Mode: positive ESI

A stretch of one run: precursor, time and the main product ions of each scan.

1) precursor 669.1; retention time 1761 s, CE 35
peak_mz	rel_int
347.1	100
323.1	12
269.1	5
314.1	4
331.0	3
332.1	3
230.1	2

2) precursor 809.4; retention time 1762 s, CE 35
peak_mz	rel_int
780.4	100
781.4	61
791.5	49
760.9	46
680.6	42
681.5	30
790.6	24
697.4	22
768.1	18
603.5	18
698.4	13
743.3	12
362.1	11
678.6	11
584.3	10
363.0	10
379.3	9
552.3	9
396.2	9
383.1	8
490.2	8
676.6	8

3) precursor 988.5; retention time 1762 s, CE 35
peak_mz	rel_int
826.5	100
968.7	74
859.4	27
841.2	23
494.5	17
630.4	17
750.3	16
913.5	14
790.2	12
576.3	11
556.5	10
679.4	8
697.6	6
930.6	3
562.5	3
386.7	2

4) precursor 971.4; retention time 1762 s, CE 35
peak_mz	rel_int
950.6	100
940.2	83
876.5	50
796.6	41
952.3	34
627.5	34
885.2	28
783.3	27
327.4	27
613.9	26
809.0	25
925.5	21
959.0	13
936.7	12
659.4	9
617.3	8
416.4	8
558.3	7

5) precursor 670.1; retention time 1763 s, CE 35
peak_mz	rel_int
348.1	100
347.1	97
323.0	12
324.2	10
332.1	7
270.1	6
269.1	6
333.2	5
315.1	4
331.1	4
314.2	3
231.2	3
305.1	3
230.1	2
241.1	2

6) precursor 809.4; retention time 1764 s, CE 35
peak_mz	rel_int
781.5	100
780.4	99
680.2	68
791.4	48
761.1	42
790.5	33
697.3	23
698.6	23
509.3	16
792.5	14
492.1	11
569.5	11
583.4	11
379.3	10
681.3	10
633.8	10
764.5	10
713.6	9
800.1	8
763.5	8
570.2	8
380.3	8

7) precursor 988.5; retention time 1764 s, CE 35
peak_mz	rel_int
397.4	100
774.3	86
659.3	86
826.1	73
926.1	54
409.5	39
816.4	17
905.3	17

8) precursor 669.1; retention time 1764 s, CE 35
peak_mz	rel_int
347.1	100
323.1	11
269.0	5
314.1	4
331.1	4
332.2	4
305.0	2
259.2	2

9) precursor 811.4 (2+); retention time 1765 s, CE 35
peak_mz	rel_int
736.8	100
680.2	48
737.5	33
666.3	21
788.4	19
1165.6	18
680.9	16
722.8	15
1164.6	11
793.7	11
1066.4	10
1222.6	8
1166.6	7
789.0	6
727.9	5
1065.4	5
723.5	5
995.5	3
1223.6	3
802.1	3
308.2	3
1067.4	3

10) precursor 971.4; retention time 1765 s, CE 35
peak_mz	rel_int
951.2	100
924.1	40
938.8	37
794.5	33
914.1	33
795.5	32
624.6	26
763.8	21
922.9	20
920.1	15
806.5	14
547.3	10
577.4	9
846.1	9
953.0	8
820.7	7
954.6	7
727.1	6
826.6	4
663.3	4
863.4	3
928.4	2

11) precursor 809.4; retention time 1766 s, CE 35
peak_mz	rel_int
780.4	100
781.4	76
791.5	59
760.2	52
680.5	29
527.6	25
681.4	23
764.4	22
790.8	19
761.8	18
647.1	17
777.3	17
420.9	17
697.3	15
792.5	14
362.3	14
554.1	13
379.3	13
765.3	12
584.3	11
644.0	11
484.5	11

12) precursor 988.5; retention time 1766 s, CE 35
peak_mz	rel_int
972.5	100
970.3	86
419.8	78
826.7	68
822.5	58
963.7	37
454.6	34
679.1	32
952.3	29
772.1	28
427.3	13
409.2	8
687.7	8

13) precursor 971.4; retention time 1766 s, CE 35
peak_mz	rel_int
918.3	100
875.9	97
808.8	59
627.4	28
768.2	28
710.5	25
814.3	25
683.9	24
794.9	19
581.2	18
921.3	15
362.4	11
691.6	10
836.5	4

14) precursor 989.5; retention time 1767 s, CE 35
peak_mz	rel_int
966.2	100
930.3	92
810.0	54
455.7	27
688.4	22
437.1	16
515.3	14
670.4	12
560.1	11

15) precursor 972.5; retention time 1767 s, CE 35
peak_mz	rel_int
696.4	100
675.4	80
699.1	52
883.3	44
814.1	36
772.3	30
545.2	25

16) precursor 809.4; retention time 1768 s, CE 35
peak_mz	rel_int
780.4	100
791.3	63
781.5	34
790.4	27
492.1	22
792.4	15
680.3	15
721.5	12
396.3	9
681.3	9
759.7	9
760.5	8
552.1	7
745.9	7
664.3	7
763.9	7
641.4	6
414.3	6
438.4	6
697.4	6
765.6	5
579.3	5

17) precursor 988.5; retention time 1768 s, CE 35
peak_mz	rel_int
437.5	100
839.3	70
687.0	67
408.3	62
791.3	57
380.1	55
409.8	54
826.2	52
790.4	52
937.4	50
763.3	47
548.6	41
931.5	37
828.6	28
888.4	26
616.5	22
733.2	22
787.4	18
973.6	14

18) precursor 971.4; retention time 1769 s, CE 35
peak_mz	rel_int
950.2	100
951.3	65
927.5	61
946.8	56
680.5	44
838.2	43
801.5	33
833.5	29
594.5	16
861.1	12
809.5	11
593.4	11
953.3	10
437.5	9
465.7	6
853.0	6
935.6	5
934.9	4

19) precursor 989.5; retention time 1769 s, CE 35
peak_mz	rel_int
856.8	100
681.0	40
791.1	29
860.5	27
665.2	13
944.9	13

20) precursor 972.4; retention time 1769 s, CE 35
peak_mz	rel_int
752.5	100
714.3	55
825.0	35
674.1	9

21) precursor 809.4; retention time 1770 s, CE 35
peak_mz	rel_int
791.4	100
780.4	76
781.2	45
680.4	36
790.3	30
658.1	21
792.3	21
697.7	17
685.6	15
728.4	13
789.0	13
704.3	12
786.8	11
554.0	11
664.0	10
492.5	10
450.2	9
524.5	9
681.2	9
718.7	9
677.7	8
746.6	8

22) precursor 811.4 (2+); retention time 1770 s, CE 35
peak_mz	rel_int
736.7	100
680.2	46
737.5	29
723.0	15
788.5	15
1165.5	15
680.9	15
666.2	12
1164.6	9
793.7	8
1222.6	8
1066.4	7
1166.5	7
728.0	6
1065.5	5
789.3	4
666.9	4
794.6	3
995.4	3
1223.6	3
994.4	3
802.0	2

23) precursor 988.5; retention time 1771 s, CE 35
peak_mz	rel_int
826.4	100
437.4	43
858.1	35
414.3	33
972.5	32
527.1	26
714.8	24
687.0	22
736.0	19
311.1	18
540.9	18
411.4	14
722.0	6
620.6	5

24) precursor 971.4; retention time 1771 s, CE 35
peak_mz	rel_int
702.4	100
941.9	97
909.2	43
902.4	39
952.4	35
943.6	28
928.4	26
451.1	25
845.2	24
903.4	20
493.2	17
891.8	14
953.2	9
797.6	8
608.2	7
951.4	7
669.5	6

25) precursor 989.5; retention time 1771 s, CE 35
peak_mz	rel_int
874.6	100
925.3	79
974.8	75
826.1	66
769.2	61
926.9	49
924.6	41
392.4	39
465.5	38
440.4	30
656.6	16

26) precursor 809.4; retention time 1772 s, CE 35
peak_mz	rel_int
780.5	100
791.2	52
680.3	43
781.5	36
647.6	16
396.2	16
768.9	14
742.4	11
735.4	10
662.2	10
510.2	10
789.3	8
681.1	8
699.4	8
792.7	8
492.2	8
734.0	6
785.9	6
775.4	6
663.1	6
347.0	6
579.8	5

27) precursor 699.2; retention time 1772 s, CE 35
peak_mz	rel_int
347.1	100
353.1	14
260.1	8
331.0	6
314.2	5
332.0	4
335.1	2

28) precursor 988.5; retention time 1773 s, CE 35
peak_mz	rel_int
697.4	100
687.3	35
679.4	35
826.3	28
365.1	23
664.3	15

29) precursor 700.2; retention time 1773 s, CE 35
peak_mz	rel_int
347.1	100
348.1	95
353.0	16
354.1	13
332.1	12
260.2	10
261.2	8
331.1	6
314.1	5
315.2	5
333.2	4
335.1	3
299.1	3
289.1	2
317.1	2

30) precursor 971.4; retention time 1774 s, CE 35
peak_mz	rel_int
943.3	100
917.7	95
926.8	65
844.4	60
947.8	57
772.3	48
794.6	48
791.3	38
842.3	25
850.3	24
450.7	20
661.0	19
285.9	19
546.2	19

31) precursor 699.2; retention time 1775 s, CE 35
peak_mz	rel_int
347.1	100
353.0	15
260.1	9
331.1	6
314.1	4
332.0	3
299.1	2
335.0	2

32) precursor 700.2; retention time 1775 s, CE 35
peak_mz	rel_int
348.1	100
347.1	99
353.0	14
354.1	14
332.1	12
260.1	9
331.1	7
261.1	7
314.0	6
315.1	5
333.2	3
299.1	3
289.1	3
336.1	3
272.2	2
335.0	2

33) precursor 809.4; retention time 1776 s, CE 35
peak_mz	rel_int
780.3	100
791.6	65
781.4	35
680.3	33
792.5	23
379.3	16
678.6	16
747.9	14
647.2	14
697.6	11
681.2	10
686.1	9
635.7	9
722.5	9
774.6	9
757.7	8
572.9	8
794.2	8
380.4	7
677.1	7
395.3	7
663.4	7

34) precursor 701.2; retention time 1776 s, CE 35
peak_mz	rel_int
349.1	100
348.1	99
347.1	96
353.1	16
355.0	15
260.2	13
354.2	13
333.2	11
261.2	11
332.1	8
331.0	6
314.1	6
262.2	5
315.1	5
316.2	5
334.1	4
299.1	3
271.2	3
290.2	3
669.3	3
318.1	3
337.1	2

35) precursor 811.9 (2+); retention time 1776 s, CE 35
peak_mz	rel_int
737.5	100
736.8	64
680.9	58
680.1	26
788.9	25
723.4	23
1166.5	19
794.1	15
1165.6	14
1223.5	13
666.8	10
1066.4	10
1164.6	9
1067.4	9
1222.5	8
666.1	8
1167.6	5
728.6	4
1065.5	4
795.2	3
682.0	3
996.4	3

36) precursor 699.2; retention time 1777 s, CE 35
peak_mz	rel_int
347.0	100
353.0	15
260.1	8
331.1	6
314.1	4
332.1	4
335.0	2
299.0	2

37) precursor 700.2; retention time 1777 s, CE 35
peak_mz	rel_int
347.1	100
348.1	98
354.1	16
353.0	13
260.1	10
332.1	10
261.1	7
331.1	6
314.1	4
315.2	4
333.2	3
335.0	3
289.1	2
336.0	2

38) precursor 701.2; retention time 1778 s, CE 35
peak_mz	rel_int
347.1	100
348.1	98
349.1	89
353.0	14
354.0	13
355.0	10
333.1	10
332.1	10
260.0	9
261.0	8
331.1	7
315.1	6
262.2	6
314.1	5
299.1	4
334.0	4
316.1	4
335.1	3

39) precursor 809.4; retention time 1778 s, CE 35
peak_mz	rel_int
780.3	100
781.4	77
791.4	35
680.3	28
790.4	26
718.3	20
698.4	17
379.2	14
734.9	10
397.4	10
759.8	10
792.5	9
769.2	9
436.4	9
719.2	9
681.4	9
773.5	8
487.3	8
588.2	7
697.2	7
489.5	7
481.1	7

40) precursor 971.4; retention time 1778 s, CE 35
peak_mz	rel_int
936.8	100
856.6	71
684.4	44
917.0	37
946.3	34
808.8	31
896.5	30
863.0	20
897.2	17
617.9	11
505.0	5
394.3	4
359.3	3

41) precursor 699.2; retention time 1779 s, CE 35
peak_mz	rel_int
347.1	100
353.1	14
260.1	9
331.1	6
314.0	5
332.1	4
335.1	3
299.1	2
289.2	2

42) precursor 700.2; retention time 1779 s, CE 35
peak_mz	rel_int
348.2	100
347.1	99
353.0	15
354.1	13
332.0	10
260.1	9
261.1	8
331.0	6
315.2	5
314.1	5
289.2	3
333.1	3
336.1	3
300.1	3
335.1	2

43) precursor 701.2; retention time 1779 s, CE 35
peak_mz	rel_int
348.1	100
347.1	99
349.1	93
353.1	15
354.1	13
260.1	13
355.1	12
333.1	11
332.1	10
331.1	8
261.2	7
334.2	5
315.1	5
316.1	4
262.2	4
314.2	4
299.1	4
336.2	3
335.1	3
290.1	3
337.1	3
271.2	3

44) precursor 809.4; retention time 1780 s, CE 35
peak_mz	rel_int
780.4	100
791.3	62
781.5	61
697.5	37
680.3	36
760.6	19
380.4	17
755.3	14
679.6	12
765.5	10
645.4	10
747.0	10
379.1	10
669.4	9
706.1	9
491.9	9
600.3	8
792.3	8
738.9	8
603.1	7
785.7	7
465.1	7

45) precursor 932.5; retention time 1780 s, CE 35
peak_mz	rel_int
747.7	100
898.9	64
860.8	50
688.1	29
693.2	23
877.1	17
766.5	17
471.0	17
560.4	16
896.8	15
721.5	14
892.1	13
911.7	13
642.8	12
793.8	12
586.2	12
629.4	10
893.5	9
677.8	9
573.3	9
370.3	8
784.5	8

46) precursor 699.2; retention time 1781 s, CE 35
peak_mz	rel_int
347.1	100
353.0	16
260.1	11
331.0	6
314.1	5
332.0	4
289.1	2
335.0	2

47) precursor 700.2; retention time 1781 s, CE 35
peak_mz	rel_int
348.1	100
347.1	90
353.1	16
354.1	12
332.1	10
260.1	9
331.1	7
261.2	7
314.1	6
335.0	4
315.1	4
333.1	3
299.2	3
336.1	2

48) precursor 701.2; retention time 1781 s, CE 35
peak_mz	rel_int
349.1	100
347.1	99
348.1	97
355.1	15
353.0	14
354.1	13
260.1	12
261.1	9
332.1	9
333.1	8
331.1	8
262.2	6
316.2	6
314.0	5
299.1	5
315.0	5
334.1	4
273.1	2
289.0	2
297.1	2
291.2	2
317.9	2

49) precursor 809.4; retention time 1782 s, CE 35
peak_mz	rel_int
780.4	100
791.5	61
781.5	57
680.3	37
790.8	37
681.4	30
764.3	28
697.5	19
636.5	17
716.3	15
719.2	13
761.2	13
686.0	13
603.2	12
792.5	10
413.4	8
362.2	8
655.7	7
591.2	7
521.6	7
773.3	7
449.1	7

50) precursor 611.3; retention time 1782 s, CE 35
peak_mz	rel_int
450.3	100
399.3	81
449.2	76
398.2	67
579.3	39
397.2	34
448.2	22
438.2	13
195.1	13
437.2	12
366.2	12
369.3	11
370.3	10
367.2	8
593.3	8
196.2	6
368.2	6
237.3	6
365.1	6
236.2	6
578.2	5
224.2	4

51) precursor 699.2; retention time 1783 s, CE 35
peak_mz	rel_int
347.1	100
353.0	15
260.1	9
331.0	7
314.1	5
332.1	4
335.1	3
299.1	3

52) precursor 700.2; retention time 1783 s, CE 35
peak_mz	rel_int
347.2	100
348.1	98
354.0	16
353.0	16
260.2	10
332.1	9
261.2	7
331.0	6
314.1	5
333.1	4
315.2	3
289.0	3
336.0	3
299.3	3
317.2	2
297.2	2
334.8	2

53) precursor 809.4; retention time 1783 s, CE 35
peak_mz	rel_int
781.3	100
780.3	88
680.3	62
791.5	62
735.1	40
679.0	34
792.3	26
790.5	26
362.2	23
662.3	20
795.3	19
698.6	17
775.0	16
622.1	14
649.3	13
697.1	13
764.5	13
393.2	13
620.2	13
583.3	12
517.1	12
763.3	12

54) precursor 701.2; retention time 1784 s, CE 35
peak_mz	rel_int
348.2	100
347.1	83
349.2	80
354.1	12
353.1	11
260.1	11
261.1	10
355.2	9
332.2	8
262.3	6
333.1	6
315.1	6
314.1	6
331.1	6
299.1	5
334.1	4
289.1	3
316.1	3
335.1	2
291.4	2
275.1	2
337.2	2

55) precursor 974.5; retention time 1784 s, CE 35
peak_mz	rel_int
474.1	100
854.3	71
622.0	43

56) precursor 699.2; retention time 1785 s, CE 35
peak_mz	rel_int
347.1	100
353.0	13
260.1	9
331.1	5
332.1	4
314.0	4
335.0	2
299.2	2

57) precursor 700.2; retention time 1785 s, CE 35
peak_mz	rel_int
347.1	100
348.1	97
354.1	15
353.0	15
332.1	10
261.1	9
260.1	9
331.1	8
314.1	6
315.2	5
333.2	4
335.0	3
336.1	3
289.1	2
300.2	2
297.1	2

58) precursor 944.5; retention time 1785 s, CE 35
peak_mz	rel_int
585.0	100
926.3	97
750.2	34
764.6	29
406.4	9

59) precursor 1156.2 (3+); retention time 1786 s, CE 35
peak_mz	rel_int
1126.6	100
1123.2	96
1117.4	84
1502.1	50
1111.7	41
1093.4	40
1120.5	32
1140.9	27
1135.0	23
1114.0	21
1070.8	20
1107.4	20
1094.2	19
1132.5	18
1135.8	17
1124.2	16
1108.5	16
1118.5	15
1087.6	15
1049.7	14
1121.2	14
1102.7	14

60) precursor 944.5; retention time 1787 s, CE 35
peak_mz	rel_int
915.0	100
782.2	41
885.6	35
898.4	22
886.5	15
444.9	14
402.2	14
746.2	7

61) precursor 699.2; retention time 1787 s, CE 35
peak_mz	rel_int
347.1	100
353.1	15
260.1	10
331.1	7
314.1	5
332.2	4
317.0	3
335.1	2
271.1	2
299.1	2

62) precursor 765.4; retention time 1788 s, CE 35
peak_mz	rel_int
733.0	100
724.2	85
685.1	83
513.4	81
545.2	77
490.0	63
508.3	60
747.4	51
628.7	41
610.0	41
524.0	35
255.2	16
624.2	14

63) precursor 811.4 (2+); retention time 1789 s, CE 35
peak_mz	rel_int
736.8	100
680.2	55
737.5	31
788.5	27
1165.5	19
723.0	18
666.3	16
680.9	12
793.6	12
1222.5	10
1164.5	9
1066.5	9
1166.5	6
727.7	5
1221.7	5
995.3	4
1065.5	4
728.4	3
308.3	3
1223.6	3
994.4	3
667.1	3
